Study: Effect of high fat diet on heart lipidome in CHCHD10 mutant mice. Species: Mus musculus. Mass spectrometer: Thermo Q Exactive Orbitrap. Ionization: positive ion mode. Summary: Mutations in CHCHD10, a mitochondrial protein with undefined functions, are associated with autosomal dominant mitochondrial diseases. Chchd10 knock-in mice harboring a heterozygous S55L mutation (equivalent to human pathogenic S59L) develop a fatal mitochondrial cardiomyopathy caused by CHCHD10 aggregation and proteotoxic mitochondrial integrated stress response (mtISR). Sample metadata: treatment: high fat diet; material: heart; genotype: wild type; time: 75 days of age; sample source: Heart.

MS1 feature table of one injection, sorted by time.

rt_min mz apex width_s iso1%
22.84 810.657 9.0e5 19 56
22.84 836.676 8.3e5 19 62
22.84 619.527 5.0e5 16 41
22.84 699.594 4.3e5 12 -
22.84 853.496 3.6e5 12 -
22.84 1189.764 2.9e5 12 -
22.84 824.599 2.6e5 5 -
22.84 709.651 2.4e5 9 -
22.84 384.419 2.4e5 7 -
22.86 835.486 1.0e6 15 47
22.86 1054.818 8.7e5 13 62
22.86 1171.753 8.4e5 9 54
22.86 1059.820 6.7e5 8 51
22.86 704.690 4.6e5 12 -
22.86 385.273 4.1e5 12 -
22.86 678.638 3.7e5 12 -
22.86 645.543 3.5e5 5 -
22.86 607.507 3.3e5 13 -
22.86 861.502 3.0e5 9 -
22.86 848.767 2.9e5 12 -
22.86 819.529 2.4e5 7 -
22.86 608.511 2.4e5 9 -
22.88 860.732 3.0e6 15 56
22.88 1028.803 1.9e6 10 54
22.88 682.634 6.0e5 13 -
22.88 793.613 4.4e5 9 -
22.90 828.649 3.2e6 8 73
22.90 834.717 2.2e6 19 -
22.90 910.749 1.0e6 17 60
22.90 794.619 8.7e5 9 -
22.90 936.765 8.7e5 12 63
22.90 936.818 6.6e5 12 -
22.90 962.779 5.3e5 17 49
22.90 726.695 3.6e5 9 59
22.90 855.702 3.2e5 5 -
22.90 652.625 2.8e5 13 -
22.90 732.615 2.8e5 17 -
22.90 820.846 2.7e5 9 -
22.92 653.662 1.6e6 9 28
22.92 874.786 6.1e5 24 -
